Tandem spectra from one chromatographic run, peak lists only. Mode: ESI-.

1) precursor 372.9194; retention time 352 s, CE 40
59.0140 (100), 95.8682 (16), 95.9016 (16), 259.2351 (16)

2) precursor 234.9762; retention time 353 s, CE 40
59.0140 (100), 89.9260 (1), 148.9394 (4), 190.9864 (2), 191.9845 (2), 207.9530 (5), 234.9762 (4)

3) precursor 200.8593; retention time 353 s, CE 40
59.0140 (49), 99.9261 (100), 99.9462 (1), 100.9264 (5), 116.9288 (1), 157.0366 (2), 158.8937 (3), 159.0149 (2), 200.8597 (69)

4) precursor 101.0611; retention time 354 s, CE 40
57.0346 (5), 101.0612 (100)

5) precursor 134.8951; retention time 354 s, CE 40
55.3815 (1), 78.5797 (1), 83.4650 (1), 99.9259 (7), 106.6993 (1), 134.8951 (100)

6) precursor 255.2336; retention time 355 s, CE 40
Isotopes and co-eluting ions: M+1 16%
255.1715 (1), 255.2336 (100), 255.3013 (1)

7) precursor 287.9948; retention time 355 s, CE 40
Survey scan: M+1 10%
59.0140 (100), 59.5714 (9), 64.5809 (10), 77.7984 (10), 79.8436 (9), 96.2504 (9), 101.1454 (12), 110.1511 (10), 115.0153 (10), 197.3027 (12)

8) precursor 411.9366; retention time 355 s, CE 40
59.0140 (100), 223.7595 (15), 228.1322 (15), 234.9776 (24), 235.9748 (73), 249.8412 (17), 316.9913 (15), 376.0561 (14), 378.4065 (16)

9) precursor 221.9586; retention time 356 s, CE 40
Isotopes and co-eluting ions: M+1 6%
59.0140 (100), 79.0493 (10), 177.9687 (74), 183.8787 (9)

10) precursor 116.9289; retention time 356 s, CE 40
99.9261 (35), 100.9262 (4), 116.9289 (100)

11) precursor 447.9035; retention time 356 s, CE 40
51.8028 (85), 80.7374 (84), 95.2833 (94), 115.4179 (86), 139.7403 (94), 343.1718 (100)

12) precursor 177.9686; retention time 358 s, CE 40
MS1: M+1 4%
59.0140 (100), 80.9661 (2), 90.9238 (5), 91.9316 (2), 98.0651 (1), 108.9240 (2), 133.9788 (1), 151.9527 (3), 177.9681 (1)

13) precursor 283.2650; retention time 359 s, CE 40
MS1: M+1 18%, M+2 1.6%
283.2650 (100), 283.3424 (1)

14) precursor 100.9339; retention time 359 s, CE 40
57.0346 (11), 100.9340 (100)

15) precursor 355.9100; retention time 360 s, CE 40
52.5377 (48), 56.6984 (45), 59.0140 (100), 60.1138 (52), 90.2153 (49), 131.2408 (51), 150.4101 (44), 177.9681 (63), 291.6620 (48)

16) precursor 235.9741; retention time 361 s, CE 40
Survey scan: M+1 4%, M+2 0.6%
59.0140 (100), 60.0174 (2), 191.9845 (7), 208.9511 (3), 235.9741 (5)

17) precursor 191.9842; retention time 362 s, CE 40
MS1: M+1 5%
59.0141 (100), 60.0174 (2), 80.1113 (1), 107.9264 (5)

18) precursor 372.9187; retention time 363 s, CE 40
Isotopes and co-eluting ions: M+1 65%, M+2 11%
59.0139 (100), 63.0032 (23), 172.9561 (24), 173.9396 (24), 236.9725 (29), 338.7876 (29), 363.1409 (24), 369.7939 (28)

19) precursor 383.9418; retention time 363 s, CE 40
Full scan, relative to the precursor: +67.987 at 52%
59.0139 (100), 99.0708 (30), 111.0380 (25), 342.1033 (26)

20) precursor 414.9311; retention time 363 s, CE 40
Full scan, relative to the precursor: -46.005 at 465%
75.9861 (87), 87.7708 (100), 102.3458 (88)

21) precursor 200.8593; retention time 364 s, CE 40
59.0140 (44), 92.0687 (1), 99.9261 (100), 100.9262 (4), 157.0364 (1), 158.8940 (2), 159.0149 (2), 177.7958 (1), 200.8596 (71)

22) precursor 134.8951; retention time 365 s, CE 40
67.9945 (1), 93.0346 (1), 99.9260 (6), 116.1212 (1), 134.8950 (100)

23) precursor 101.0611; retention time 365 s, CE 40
57.0346 (4), 101.0611 (100)

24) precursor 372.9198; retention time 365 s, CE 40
59.0139 (100), 66.3313 (17), 70.8568 (16), 110.0190 (18), 162.6023 (21), 235.9742 (20), 254.5989 (19)

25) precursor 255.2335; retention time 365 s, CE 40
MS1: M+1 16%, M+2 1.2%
255.2336 (100), 255.2988 (1)

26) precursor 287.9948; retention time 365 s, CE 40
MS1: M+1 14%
59.0140 (100), 188.8042 (11), 215.1394 (9), 245.2213 (9)

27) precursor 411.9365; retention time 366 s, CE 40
59.0141 (100), 113.0442 (15), 170.8627 (16), 235.9741 (76), 302.2871 (24)

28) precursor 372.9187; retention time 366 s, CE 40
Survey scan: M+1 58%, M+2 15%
56.9113 (19), 56.9583 (17), 59.0140 (100), 82.0453 (21), 111.1259 (18), 206.2085 (21), 236.9732 (24), 253.9352 (22), 345.1873 (22)

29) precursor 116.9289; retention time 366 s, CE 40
99.9261 (34), 100.9262 (4), 116.9289 (100)

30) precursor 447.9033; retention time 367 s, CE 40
80.9282 (70), 97.0735 (81), 172.9505 (100), 200.0580 (79), 273.7240 (96), 289.2166 (83)

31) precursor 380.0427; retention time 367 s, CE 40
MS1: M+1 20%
150.9077 (29), 200.0967 (23), 320.0204 (100), 350.6827 (27)

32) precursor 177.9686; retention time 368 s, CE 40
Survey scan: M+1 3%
59.0141 (100), 90.9239 (5), 91.9217 (1), 91.9315 (3), 92.9292 (1), 151.9533 (3), 177.9687 (2)

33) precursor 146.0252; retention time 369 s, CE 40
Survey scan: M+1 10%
80.9777 (8), 146.0252 (100)

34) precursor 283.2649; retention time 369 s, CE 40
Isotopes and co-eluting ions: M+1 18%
283.1914 (1), 283.2649 (100), 283.3429 (1), 283.3558 (1)

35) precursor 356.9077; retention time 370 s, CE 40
59.0140 (100), 59.8894 (59), 73.9529 (64), 177.9694 (76), 302.2837 (87)

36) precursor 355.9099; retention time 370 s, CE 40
59.0140 (97), 94.0261 (72), 121.9314 (65), 177.9680 (100), 262.0177 (65)

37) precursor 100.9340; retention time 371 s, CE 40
68.9980 (7), 100.9340 (100)

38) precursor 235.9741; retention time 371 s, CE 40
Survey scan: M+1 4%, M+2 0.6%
59.0140 (100), 60.0173 (2), 191.9846 (7), 208.9512 (3), 235.9740 (5)

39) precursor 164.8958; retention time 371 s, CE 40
56.9820 (10), 118.9253 (10), 120.9234 (12), 164.8958 (100)

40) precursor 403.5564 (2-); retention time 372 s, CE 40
78.9592 (100), 110.7657 (14), 134.0474 (27), 149.1367 (18), 150.4632 (15), 302.2972 (33), 526.7982 (18), 708.6324 (17), 719.5106 (17)

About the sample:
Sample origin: Mus musculus
Mass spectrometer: Thermo Q Exactive HF hybrid Orbitrap
Genotype: wild type
Material: anterior cingulate cortex
Strain: FVB129 (wild-type control for FMR1)
Run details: chromatography: Reversed phase; Thermo Hypersil GOLD aQ (100 x 2.1mm,1.9um); treatment: WT; sample source: Anterior Cingulate Cortex
Data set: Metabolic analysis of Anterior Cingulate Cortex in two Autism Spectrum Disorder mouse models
